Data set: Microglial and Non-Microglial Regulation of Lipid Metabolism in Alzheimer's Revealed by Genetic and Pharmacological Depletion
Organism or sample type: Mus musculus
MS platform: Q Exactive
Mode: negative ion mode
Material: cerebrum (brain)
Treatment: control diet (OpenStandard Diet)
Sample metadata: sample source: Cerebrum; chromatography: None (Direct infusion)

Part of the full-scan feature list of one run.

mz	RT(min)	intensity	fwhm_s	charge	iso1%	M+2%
926.931	2.62	1.2e5	2	1	18	-
909.546	2.62	1.2e5	2	-	-	-
747.476	2.62	1.2e5	3	2	92	-
878.495	2.62	1.2e5	2	-	-	-
808.548	2.62	1.2e5	2	-	-	-
982.840	2.62	1.1e5	2	1	20	-
804.515	2.62	1.1e5	2	1	52	-
887.476	2.62	1.1e5	2	1	47	-
760.484	2.62	1.1e5	3	2	93	-
774.543	2.62	1.0e5	2	1	70	23
860.939	2.62	1.0e5	2	-	-	-
870.944	2.62	1.0e5	2	1	20	-
741.382	2.62	1.0e5	2	1	34	-
862.605	2.62	9.7e4	2	-	-	-
748.519	2.62	9.4e4	2	1	31	-
833.551	2.62	9.2e4	4	-	-	-
723.476	2.62	9.1e4	2	2	95	-
772.484	2.62	9.1e4	3	2	93	-
806.495	2.62	9.0e4	2	-	-	-
771.392	2.62	8.9e4	3	1	39	-
632.328	2.62	8.8e4	3	1	22	17
769.500	2.62	8.5e4	2	1	44	-
773.531	2.62	7.9e4	3	1	45	29
688.390	2.62	7.6e4	3	1	43	20
760.946	2.62	7.5e4	5	-	-	-
826.938	2.62	7.4e4	6	1	20	-
750.542	2.62	7.4e4	3	-	-	-
797.531	2.62	7.3e4	4	1	56	-
713.492	2.62	7.2e4	2	2	95	-
673.392	2.62	7.2e4	3	-	-	-
886.604	2.62	7.1e4	3	-	-	-
784.484	2.62	6.7e4	8	2	78	-
695.476	2.62	6.6e4	2	-	-	-
916.849	2.62	6.5e4	2	-	-	-
992.921	2.62	6.4e4	5	-	-	-
718.464	2.62	6.4e4	2	1	47	-
732.479	2.62	6.3e4	2	1	39	92
559.174	2.94	3.1e5	2	1	17	61
600.020	2.94	1.2e5	2	1	18	54
598.024	2.94	9.7e4	2	-	-	-
651.177	2.94	8.8e4	2	-	-	-
553.210	2.94	8.4e4	2	1	22	106
781.277	2.94	8.4e4	2	-	-	-
577.140	2.94	8.4e4	2	-	-	-
653.174	2.94	7.7e4	2	-	-	-
594.962	2.94	7.5e4	2	-	-	-
579.137	2.94	7.0e4	2	-	-	-
683.309	2.94	6.3e4	3	1	30	76
812.540	3.12	6.4e4	8	-	-	-
974.828	3.18	7.3e4	19	-	-	-
860.590	3.19	7.1e4	4	1	69	-
834.526	3.21	1.1e7	4	1	52	16
678.432	3.21	8.6e6	28	1	38	9
885.546	3.21	4.5e6	4	1	53	16
788.542	3.21	2.9e6	5	1	49	11
778.511	3.21	1.3e6	4	1	49	-
888.620	3.21	1.2e6	4	-	-	-
857.515	3.21	9.9e5	4	1	46	13
883.531	3.21	8.8e5	4	1	46	-
810.526	3.21	8.3e5	4	1	51	12
838.557	3.21	7.3e5	4	1	52	-
787.530	3.21	5.0e5	4	-	-	-
848.541	3.21	4.6e5	4	1	52	-
694.472	3.21	4.1e5	12	-	-	-
686.474	3.21	4.0e5	4	-	-	-
726.369	3.21	3.8e5	5	-	-	-
824.542	3.21	3.3e5	5	1	43	12
747.515	3.21	3.2e5	4	-	-	-
832.511	3.21	2.8e5	5	1	56	-
708.435	3.21	2.3e5	5	-	-	-
882.526	3.21	2.3e5	5	-	-	-
816.573	3.21	2.0e5	4	-	-	-
865.499	3.21	1.8e5	4	-	-	-
761.514	3.21	1.7e5	4	1	14	31
878.495	3.21	1.7e5	4	-	-	-
909.547	3.21	1.5e5	5	-	-	-
881.515	3.21	1.4e5	4	-	-	-
808.548	3.21	1.4e5	4	-	-	-
820.510	3.21	1.4e5	5	1	56	24
973.781	3.21	1.3e5	4	1	55	-
674.482	3.21	1.2e5	4	-	-	-
784.547	3.21	1.2e5	5	-	-	-
833.551	3.21	1.0e5	4	1	61	-
769.500	3.21	1.0e5	4	1	39	-
774.543	3.21	8.9e4	5	-	-	-
813.546	3.21	8.5e4	2	-	-	-
806.543	3.21	8.4e4	5	-	-	-
663.422	3.21	8.3e4	4	-	-	-
802.558	3.21	8.0e4	4	-	-	-
773.531	3.21	8.0e4	4	-	-	-
827.455	3.21	7.8e4	3	1	34	-
842.588	3.21	7.6e4	3	1	51	-
863.609	3.21	7.5e4	3	-	-	-
775.545	3.21	7.3e4	4	-	-	-
887.607	3.21	7.2e4	3	-	-	-
709.368	3.21	7.1e4	4	-	-	-
574.313	3.21	7.1e4	4	-	-	-
805.519	3.21	6.8e4	4	-	-	-
767.540	3.21	6.8e4	4	-	-	-
794.545	3.21	6.7e4	4	-	-	-
665.438	3.21	6.6e4	4	-	-	-
758.531	3.21	6.5e4	10	1	56	-
608.283	3.21	6.5e4	5	1	45	-
659.383	3.21	6.5e4	4	-	-	-
798.535	3.21	6.4e4	3	-	-	-
710.431	3.21	6.4e4	4	-	-	-
728.009	3.25	6.5e4	9	-	-	-
840.563	3.31	1.1e5	3	-	-	-
809.515	3.31	7.5e4	3	-	-	-
850.548	3.31	7.0e4	4	-	-	-
889.624	3.32	6.2e5	3	1	49	26
878.600	3.32	3.1e5	2	1	59	-
906.631	3.32	2.6e5	2	1	55	16
904.615	3.32	2.2e5	3	1	50	-
862.606	3.32	1.1e5	3	1	59	-
892.615	3.32	8.2e4	2	1	63	-
693.468	3.45	9.6e5	28	-	-	-
786.526	3.45	8.3e5	14	-	-	-
591.401	3.45	4.3e5	28	-	-	-
760.510	3.45	3.4e5	17	-	-	-
832.547	3.45	1.9e5	12	-	-	-
766.536	3.45	1.6e5	10	-	-	-
888.555	3.45	1.4e5	7	-	-	-
804.515	3.45	1.4e5	9	-	-	-
735.476	3.45	1.3e5	6	-	-	-
814.558	3.45	1.0e5	6	-	-	-
812.541	3.45	9.9e4	13	-	-	-
723.978	3.45	9.7e4	4	-	-	-
886.603	3.45	8.9e4	4	-	-	-
797.531	3.45	8.8e4	14	-	-	-
806.495	3.45	8.7e4	29	-	-	-
860.589	3.45	8.4e4	4	-	-	-
910.550	3.45	8.3e4	4	-	-	-
806.544	3.45	8.3e4	4	-	-	-
695.476	3.45	7.5e4	13	-	-	-
721.500	3.45	6.7e4	4	-	-	-
809.551	3.45	6.6e4	4	1	25	-
699.494	3.45	6.4e4	4	-	-	-
760.985	3.45	1.2e5	6	-	-	-
751.503	3.45	7.0e4	4	-	-	-
619.414	3.53	9.0e5	3	2	68	-
701.510	3.53	2.1e5	13	1	48	-
748.484	3.53	2.1e5	3	2	85	-
761.491	3.53	2.0e5	3	2	67	-
738.499	3.53	1.9e5	3	2	92	-
724.483	3.53	1.9e5	3	2	72	-
735.978	3.53	1.5e5	3	2	140	-
687.477	3.53	1.4e5	24	-	-	-
760.484	3.53	1.3e5	3	-	-	-
790.534	3.53	1.1e5	7	-	-	-
747.476	3.53	1.1e5	3	2	92	-
879.604	3.53	1.1e5	4	-	-	-
791.538	3.53	9.9e4	14	1	23	-
723.476	3.53	9.5e4	3	-	-	-
808.511	3.53	9.0e4	6	-	-	-
746.510	3.53	8.8e4	3	-	-	-
772.483	3.53	8.7e4	6	2	92	-
713.492	3.53	7.9e4	3	2	78	-
784.484	3.53	7.4e4	3	2	80	-
982.839	3.53	7.3e4	6	1	21	-
750.542	3.53	7.2e4	3	-	-	-
830.532	3.53	7.1e4	5	-	-	-
744.479	3.54	4.8e5	29	-	-	-
592.404	3.54	1.4e5	18	1	23	-
863.562	3.54	1.4e5	3	1	51	23
891.641	3.54	1.3e5	4	1	25	-
748.518	3.54	1.1e5	7	1	22	-
780.516	3.54	1.0e5	3	-	-	-
879.498	3.54	8.1e4	6	-	-	-
650.401	3.54	6.7e4	3	-	-	-
788.972	3.54	6.6e4	5	-	-	-
812.541	3.60	9.5e4	4	-	-	-
578.273	3.69	1.6e5	3	1	39	25
760.484	3.69	9.6e4	2	-	-	-
709.438	3.69	9.5e4	2	-	-	-
973.781	3.69	9.1e4	2	-	-	-
709.368	3.69	8.4e4	2	1	32	-
802.557	3.69	7.5e4	2	-	-	-
774.526	3.69	7.5e4	2	-	-	-
608.283	3.69	6.5e4	2	-	-	-
794.545	3.69	6.3e4	2	1	44	-
713.491	3.73	7.7e4	3	-	-	-
834.526	3.89	1.2e7	3	1	53	16
678.432	3.89	1.0e7	3	1	38	8
885.546	3.89	4.5e6	3	1	55	-
788.542	3.89	3.1e6	3	1	48	-
986.835	3.89	2.4e6	8	1	18	2
572.306	3.89	1.5e6	5	1	32	5
952.833	3.89	1.5e6	8	-	-	-
778.511	3.89	1.4e6	3	-	-	-
886.842	3.89	1.3e6	8	1	18	-
693.468	3.89	1.1e6	3	-	-	-
786.526	3.89	1.1e6	2	-	-	-
888.620	3.89	1.1e6	3	1	54	-
857.515	3.89	9.9e5	3	-	-	-
883.531	3.89	8.9e5	3	1	44	-
920.844	3.89	6.2e5	8	-	-	-
744.479	3.89	5.7e5	3	-	-	-
686.474	3.89	4.8e5	3	1	44	11
628.369	3.89	4.6e5	7	1	37	-
